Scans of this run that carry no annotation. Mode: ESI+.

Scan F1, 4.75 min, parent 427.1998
409.272	999
153.054	797
154.056	488
425.269	460
151.038	395
193.084	387
257.221	382
410.277	379
273.220	293
255.206	288
135.112	281
411.277	248
121.101	245
107.081	240
145.099	235
201.162	235
273.144	235
167.069	233
109.101	217
221.111	217
175.154	210
275.235	207
191.067	205
163.145	195
274.226	195
159.114	192
207.173	192
217.164	192
191.139	190
137.132	180
259.244	180
179.069	175
407.258	175
247.132	172
397.273	167
215.183	159

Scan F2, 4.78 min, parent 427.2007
153.053	999
409.270	554
257.223	190
410.279	175
275.237	173
273.219	158
191.141	132
163.145	130
154.061	128
411.281	123
425.264	114
274.218	111
145.100	107
187.147	101
191.066	99
164.152	95
121.100	91
189.169	90
193.086	87
201.161	87
247.201	86
161.129	85
159.114	84
147.117	83
135.041	80
149.130	80
151.039	80
203.176	79
281.149	79
233.115	78
155.059	76
288.918	75
395.253	75
175.073	74
215.175	74
203.102	72

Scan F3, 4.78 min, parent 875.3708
449.263	999
173.019	342
450.269	222
873.518	113
447.253	98
451.265	77
528.102	52
437.180	49
467.264	46
641.332	46
731.863	46
240.101	44
445.253	44
179.076	43
485.284	43
175.025	43
441.290	43
446.269	43
433.152	42
133.976	41
438.177	41
174.023	40
504.248	39
599.878	39
775.184	39
453.690	37
469.279	37
725.198	37
301.184	36
332.966	36
449.367	36
461.248	36
871.484	36
437.220	35
693.231	35
872.495	35

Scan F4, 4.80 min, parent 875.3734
449.265	999
450.268	263
173.020	161
451.272	61
873.522	35
174.024	34
467.284	27
437.190	24
447.247	23

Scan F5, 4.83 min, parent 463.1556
461.225	999
445.265	821
304.018	766
460.275	755
293.110	744
143.090	699
149.093	677
442.267	655
338.186	577
149.134	566
232.922	544
242.106	544
257.221	533
163.149	522
173.025	522
360.195	522
149.022	511
160.115	511
187.039	511
269.909	511
425.302	500
442.310	500
394.245	488
395.360	477
204.146	466
281.108	466
200.070	455
274.182	455
404.364	455
186.993	444
164.077	433
231.167	433
333.075	433
444.274	433
175.073	422
236.021	422

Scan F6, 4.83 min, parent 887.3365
449.265	999
461.225	224
450.268	198
173.019	186
465.238	101
462.230	68
451.277	65
461.275	50
463.256	45
174.023	40
467.270	37
466.240	35
468.296	32
272.241	29
423.716	28
447.247	28
463.306	26
464.261	26
427.279	26
226.957	25
445.218	23
355.674	23
463.240	23
466.269	22
448.833	21
457.265	21
153.050	20

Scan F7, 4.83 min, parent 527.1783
449.265	999
450.268	323
173.020	292
451.272	65
525.321	61
524.269	55
447.248	55
525.284	43
468.280	42
463.216	41
485.240	39
281.178	38
439.269	38
214.128	37
461.192	37
481.244	36
507.281	36
477.065	36
174.019	35
464.240	34
171.112	33
347.192	33
377.138	33
379.150	33
452.274	33
481.202	33
107.085	32
184.906	32
250.988	32
441.256	32
485.323	32
172.832	31
338.163	31
359.225	31
392.919	31
409.264	31

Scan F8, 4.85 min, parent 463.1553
461.227	999
460.277	381
173.019	331
448.271	331
442.260	319
293.113	294
421.229	286
110.106	282
461.286	270
327.935	261
447.248	253
204.073	228
249.116	216
415.126	216
444.245	216
328.840	211
177.130	207
259.248	207
295.239	207
297.219	207
131.083	199
167.068	199
186.004	199
270.903	199
197.059	195
264.121	195
293.147	195
377.892	195
459.298	195
168.029	191
257.222	191
175.141	186
229.118	186
233.120	186
259.161	186
358.125	186

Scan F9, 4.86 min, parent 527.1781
449.264	999
450.266	305
173.020	204
525.311	150
525.278	133
447.249	118
451.274	85
467.267	66
416.217	49
462.176	47
469.666	47
267.176	45
305.161	42
365.216	42
483.265	41
481.276	40
193.049	39
468.280	39
490.289	39
163.146	38
197.059	38
423.212	38
452.275	38
465.282	38
467.298	38
483.232	38
459.762	37
484.311	37
167.065	36
339.167	36
479.240	36
411.017	35
440.241	35
507.267	35
191.174	34
331.117	33

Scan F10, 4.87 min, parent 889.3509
449.263	999
450.265	507
887.507	144
451.268	130
173.021	113
447.253	104
467.277	102
462.236	95
461.227	78
174.020	67
465.248	56
465.286	56
446.231	50
481.250	50
600.263	50
448.240	41
481.291	41
399.231	40
452.282	40
605.221	40
463.249	39
466.306	37
361.314	36
317.888	35
320.928	34
165.920	34
145.096	33
390.898	33
413.255	33
445.244	33
464.261	33
175.020	32
446.114	32
466.250	32
809.227	32
291.154	31

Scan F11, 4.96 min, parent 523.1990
479.273	999
173.019	885
449.266	797
447.249	569
463.243	538
479.319	506
174.023	436
222.121	405
271.113	398
470.543	348
205.043	335
306.989	329
371.265	329
480.919	322
192.110	316
306.142	310
419.250	310
521.248	303
491.268	297
319.138	291
461.274	285
107.081	278
481.290	278
504.293	278
164.106	272
215.102	272
483.233	272
177.019	266
480.279	266
503.336	266
434.241	259
501.272	259
206.042	253
331.146	253
462.266	253
474.244	253

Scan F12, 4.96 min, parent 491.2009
449.265	999
450.272	262
173.021	257
447.252	211
448.255	203
467.279	148
117.053	127
431.268	124
453.292	120
305.071	104
273.222	101
452.281	98
151.045	90
449.371	88
259.210	86
262.175	85
125.024	81
385.211	81
313.205	80
347.167	80
471.302	80
195.062	78
405.165	78
133.100	76
357.147	76
387.848	76
489.221	76
149.137	75
307.156	75
449.183	75
135.075	73
149.020	73
174.013	73
225.136	73
431.237	72
167.029	70

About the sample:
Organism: Cyanobacteria
MS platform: maXis
Preparation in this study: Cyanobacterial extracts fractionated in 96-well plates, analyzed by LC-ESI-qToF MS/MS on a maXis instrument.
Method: LC-ESI-qToF MS/MS, maXis
Project: Cyanobacteria
